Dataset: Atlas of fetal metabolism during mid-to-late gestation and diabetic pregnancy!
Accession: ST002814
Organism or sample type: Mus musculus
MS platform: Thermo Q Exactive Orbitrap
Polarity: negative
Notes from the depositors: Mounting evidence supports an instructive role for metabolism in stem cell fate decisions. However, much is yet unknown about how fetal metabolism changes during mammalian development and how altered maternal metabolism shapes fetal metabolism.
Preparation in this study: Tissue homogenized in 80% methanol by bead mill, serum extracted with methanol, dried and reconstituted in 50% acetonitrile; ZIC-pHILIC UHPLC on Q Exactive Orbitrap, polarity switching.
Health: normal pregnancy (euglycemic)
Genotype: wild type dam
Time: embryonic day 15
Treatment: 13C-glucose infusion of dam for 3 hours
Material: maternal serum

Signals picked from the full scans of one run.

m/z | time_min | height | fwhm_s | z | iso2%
184.9510 | 5.79 | 3.2e4 | 41 | - | -
116.0601 | 5.79 | 2.9e4 | 28 | - | -
412.1075 | 5.79 | 2.9e4 | 22 | - | -
214.0203 | 5.79 | 2.8e4 | 13 | - | -
453.1357 | 5.79 | 2.6e4 | 22 | - | -
152.0215 | 5.79 | 2.6e4 | 22 | - | -
223.0267 | 5.79 | 2.6e4 | 19 | - | -
454.1479 | 5.79 | 2.5e4 | 16 | - | -
329.0863 | 5.79 | 2.3e4 | 15 | - | -
362.1124 | 5.79 | 2.3e4 | 13 | - | -
170.0999 | 5.79 | 2.1e4 | 54 | - | -
377.1404 | 5.79 | 2.0e4 | 13 | - | -
168.0763 | 5.84 | 4.1e5 | 22 | 1 | -
172.9563 | 5.84 | 1.7e5 | 54 | - | -
250.0353 | 5.84 | 6.8e4 | 25 | - | -
198.9528 | 5.84 | 6.8e4 | 75 | - | -
165.0751 | 5.84 | 6.8e4 | 28 | - | -
371.9728 | 5.84 | 5.3e4 | 25 | - | -
253.0916 | 5.84 | 4.9e4 | 25 | - | -
254.0141 | 5.84 | 3.9e4 | 22 | - | -
298.9120 | 5.84 | 3.4e4 | 15 | - | -
217.0703 | 5.84 | 3.3e4 | 44 | - | -
192.0865 | 5.84 | 2.3e4 | 19 | - | -
154.9455 | 5.84 | 2.1e4 | 47 | - | -
166.9558 | 5.84 | 2.0e4 | 16 | - | -
201.1226 | 5.84 | 2.0e4 | 15 | - | -
182.8956 | 5.90 | 9.7e4 | 28 | - | -
258.9198 | 5.90 | 6.8e4 | 54 | - | -
140.9846 | 5.90 | 6.2e4 | 35 | - | -
276.9304 | 5.90 | 5.1e4 | 51 | - | -
152.0006 | 5.90 | 4.2e4 | 25 | - | -
171.0760 | 5.90 | 4.2e4 | 63 | - | -
114.0673 | 5.90 | 4.2e4 | 22 | - | -
166.0209 | 5.90 | 3.5e4 | 85 | - | -
784.1463 | 5.90 | 2.6e4 | 15 | - | -
342.0413 | 5.90 | 2.6e4 | 16 | - | -
134.9714 | 5.90 | 2.5e4 | 15 | - | -
235.9523 | 5.90 | 1.8e4 | 38 | - | -
274.1109 | 5.90 | 1.7e4 | 12 | - | -
187.1072 | 5.95 | 5.4e5 | 22 | 1 | 4
105.0177 | 5.95 | 3.8e5 | 22 | 1 | -
217.1067 | 5.95 | 9.0e4 | 25 | - | -
353.0714 | 5.95 | 8.9e4 | 19 | - | -
108.0277 | 5.95 | 4.7e4 | 22 | - | -
114.0222 | 5.95 | 4.3e4 | 16 | - | -
209.0890 | 5.95 | 2.9e4 | 15 | - | -
283.0773 | 5.95 | 2.7e4 | 35 | - | -
302.0535 | 5.95 | 2.6e4 | 22 | - | -
94.9545 | 5.95 | 2.5e4 | 63 | - | -
243.0860 | 5.95 | 2.2e4 | 66 | - | -
114.0580 | 5.95 | 2.2e4 | 16 | - | -
156.0650 | 5.95 | 2.1e4 | 51 | - | -
301.0416 | 5.95 | 2.0e4 | 41 | - | -
313.0020 | 5.95 | 1.9e4 | 44 | - | -
197.9562 | 5.95 | 1.8e4 | 51 | - | -
249.0062 | 6.00 | 3.2e5 | 25 | 1 | -
177.0389 | 6.00 | 3.1e5 | 28 | 1 | 10
153.0263 | 6.00 | 1.6e5 | 29 | - | -
331.0896 | 6.00 | 1.2e5 | 22 | - | -
402.0917 | 6.00 | 1.0e5 | 19 | - | -
178.0163 | 6.00 | 5.5e4 | 35 | - | -
413.1344 | 6.00 | 4.5e4 | 32 | - | -
320.0881 | 6.00 | 3.5e4 | 19 | - | -
293.0623 | 6.00 | 3.3e4 | 38 | - | -
199.0595 | 6.00 | 2.4e4 | 19 | - | -
341.1431 | 6.00 | 2.4e4 | 13 | - | -
308.0562 | 6.00 | 2.4e4 | 44 | - | -
148.0316 | 6.00 | 2.2e4 | 60 | - | -
331.0062 | 6.00 | 2.1e4 | 13 | - | -
406.9004 | 6.00 | 2.1e4 | 22 | - | -
215.0269 | 6.00 | 2.1e4 | 22 | - | -
229.0703 | 6.00 | 2.0e4 | 57 | - | -
162.0391 | 6.00 | 1.9e4 | 28 | - | -
263.0985 | 6.05 | 3.5e5 | 19 | 1 | -
285.0804 | 6.05 | 1.6e5 | 22 | - | -
966.4547 | 6.05 | 1.4e5 | 38 | - | -
342.1323 | 6.05 | 1.2e5 | 25 | - | -
160.0057 | 6.05 | 6.9e4 | 38 | - | -
155.0002 | 6.05 | 6.0e4 | 19 | - | -
89.0420 | 6.05 | 5.0e4 | 22 | - | -
218.0291 | 6.05 | 3.8e4 | 25 | - | -
369.1761 | 6.05 | 3.7e4 | 22 | - | -
488.1351 | 6.05 | 3.1e4 | 16 | - | -
182.9437 | 6.05 | 3.1e4 | 38 | - | -
305.0611 | 6.05 | 3.1e4 | 29 | - | -
139.0053 | 6.05 | 3.1e4 | 32 | - | -
408.9830 | 6.05 | 3.0e4 | 22 | - | -
350.0744 | 6.05 | 2.9e4 | 16 | - | -
114.0867 | 6.05 | 2.9e4 | 22 | - | -
300.0247 | 6.05 | 2.8e4 | 22 | - | -
215.1022 | 6.05 | 2.7e4 | 19 | - | -
116.0158 | 6.05 | 2.6e4 | 47 | - | -
310.1283 | 6.05 | 2.5e4 | 44 | - | -
352.1345 | 6.05 | 2.3e4 | 19 | - | -
310.0701 | 6.05 | 2.1e4 | 16 | - | -
132.0416 | 6.05 | 2.0e4 | 13 | - | -
226.9950 | 6.05 | 1.7e4 | 19 | - | -
114.9564 | 6.05 | 1.7e4 | 54 | - | -
391.1527 | 6.10 | 5.7e5 | 19 | 1 | 4
202.0470 | 6.10 | 4.6e5 | 28 | 1 | -
312.1188 | 6.10 | 4.4e5 | 19 | 1 | -
151.0595 | 6.10 | 3.4e5 | 25 | 1 | 13
334.1005 | 6.10 | 2.6e5 | 22 | 1 | -
354.0302 | 6.10 | 2.5e5 | 22 | 1 | -
300.0380 | 6.10 | 2.4e5 | 44 | - | -
305.0100 | 6.10 | 1.8e5 | 25 | - | -
399.0944 | 6.10 | 1.3e5 | 19 | - | -
966.3437 | 6.10 | 1.1e5 | 32 | - | -
361.1390 | 6.10 | 9.7e4 | 13 | - | -
114.0180 | 6.10 | 9.7e4 | 25 | - | -
594.2075 | 6.10 | 7.1e4 | 19 | 1 | -
212.0218 | 6.10 | 6.9e4 | 19 | - | -
405.1024 | 6.10 | 6.2e4 | 22 | - | -
128.0085 | 6.10 | 5.8e4 | 25 | - | -
336.8969 | 6.10 | 5.4e4 | 41 | - | -
869.9086 | 6.10 | 5.4e4 | 35 | - | -
304.0095 | 6.10 | 5.1e4 | 69 | - | -
356.0821 | 6.10 | 4.8e4 | 22 | - | -
545.1872 | 6.10 | 4.8e4 | 19 | - | -
967.0104 | 6.10 | 4.7e4 | 44 | - | -
215.0911 | 6.10 | 4.7e4 | 47 | - | -
324.0709 | 6.10 | 4.7e4 | 22 | - | -
537.1550 | 6.10 | 4.2e4 | 16 | - | -
586.1752 | 6.10 | 4.0e4 | 13 | - | -
333.0108 | 6.10 | 4.0e4 | 16 | - | -
163.0384 | 6.10 | 3.9e4 | 25 | - | -
401.1545 | 6.10 | 3.0e4 | 19 | - | -
255.0337 | 6.10 | 3.0e4 | 19 | - | -
181.0619 | 6.10 | 2.6e4 | 22 | - | -
145.0602 | 6.10 | 2.6e4 | 25 | - | -
251.0661 | 6.10 | 2.6e4 | 13 | - | -
602.2392 | 6.10 | 2.4e4 | 16 | - | -
127.9973 | 6.10 | 2.3e4 | 22 | - | -
88.0299 | 6.10 | 2.2e4 | 16 | - | -
174.0757 | 6.10 | 2.2e4 | 35 | - | -
209.0653 | 6.10 | 2.2e4 | 19 | - | -
88.0478 | 6.10 | 2.1e4 | 16 | - | -
154.0695 | 6.10 | 2.0e4 | 16 | - | -
332.1337 | 6.10 | 1.9e4 | 13 | - | -
170.0807 | 6.10 | 1.7e4 | 69 | - | -
229.0468 | 6.16 | 3.5e5 | 22 | 1 | -
277.0851 | 6.16 | 1.8e5 | 19 | 1 | -
220.0812 | 6.16 | 1.6e5 | 25 | - | -
252.1076 | 6.16 | 1.6e5 | 19 | 1 | -
966.6773 | 6.16 | 9.7e4 | 45 | - | -
115.0019 | 6.16 | 8.9e4 | 32 | - | -
204.0286 | 6.16 | 6.9e4 | 28 | - | -
242.0397 | 6.16 | 6.8e4 | 35 | - | -
180.0386 | 6.16 | 6.0e4 | 22 | - | -
218.0210 | 6.16 | 5.4e4 | 28 | - | -
520.2635 | 6.16 | 5.3e4 | 13 | - | -
180.0719 | 6.16 | 3.3e4 | 19 | - | -
967.1226 | 6.16 | 2.9e4 | 38 | - | -
870.2097 | 6.16 | 2.9e4 | 25 | - | -
223.0711 | 6.16 | 2.6e4 | 25 | - | -
244.1177 | 6.16 | 2.4e4 | 35 | - | -
182.9816 | 6.16 | 2.3e4 | 29 | - | -
211.0596 | 6.16 | 2.2e4 | 16 | - | -
193.0190 | 6.16 | 2.0e4 | 19 | - | -
258.0137 | 6.16 | 1.9e4 | 25 | - | -
247.0811 | 6.16 | 1.8e4 | 29 | - | -
341.1700 | 6.21 | 2.6e5 | 19 | 1 | -
132.0285 | 6.21 | 2.5e5 | 38 | - | -
283.0672 | 6.21 | 9.9e4 | 22 | - | -
339.1907 | 6.21 | 9.8e4 | 19 | - | -
159.0758 | 6.21 | 8.0e4 | 22 | - | -
966.9002 | 6.21 | 7.0e4 | 38 | - | -
522.2430 | 6.21 | 6.9e4 | 16 | - | -
292.1502 | 6.21 | 6.8e4 | 19 | - | -
869.8088 | 6.21 | 6.3e4 | 26 | - | -
544.2248 | 6.21 | 5.3e4 | 16 | - | -
362.0759 | 6.21 | 5.2e4 | 19 | - | -
869.6085 | 6.21 | 4.4e4 | 35 | 2 | -
316.9793 | 6.21 | 4.3e4 | 26 | - | -
346.1602 | 6.21 | 4.2e4 | 22 | - | -
246.0971 | 6.21 | 3.4e4 | 19 | - | -
295.0829 | 6.21 | 3.2e4 | 19 | - | -
495.2046 | 6.21 | 3.1e4 | 13 | - | -
542.2455 | 6.21 | 3.1e4 | 16 | - | -
217.0815 | 6.21 | 3.0e4 | 22 | - | -
290.0868 | 6.21 | 2.7e4 | 44 | - | -
141.0652 | 6.21 | 2.6e4 | 22 | - | -
552.2567 | 6.21 | 2.6e4 | 16 | - | -
309.0199 | 6.21 | 2.4e4 | 16 | - | -
233.0654 | 6.21 | 1.8e4 | 28 | - | -
136.0315 | 6.26 | 4.6e5 | 25 | - | -
139.0416 | 6.26 | 2.1e5 | 22 | - | -
138.0382 | 6.26 | 1.7e5 | 22 | - | -
137.0349 | 6.26 | 1.0e5 | 22 | - | -
363.1518 | 6.26 | 5.7e4 | 19 | - | -
120.0649 | 6.26 | 3.9e4 | 19 | - | -
255.0587 | 6.26 | 3.0e4 | 13 | - | -
361.1727 | 6.26 | 2.8e4 | 13 | - | -
869.5083 | 6.26 | 2.7e4 | 35 | 2 | -
967.2335 | 6.26 | 2.7e4 | 32 | - | -
308.9939 | 6.26 | 2.6e4 | 19 | - | -
220.1176 | 6.32 | 2.2e5 | 19 | 1 | -
164.0371 | 6.32 | 1.7e5 | 19 | - | -
158.1169 | 6.32 | 1.3e5 | 22 | - | -
205.0702 | 6.32 | 1.3e5 | 26 | - | -
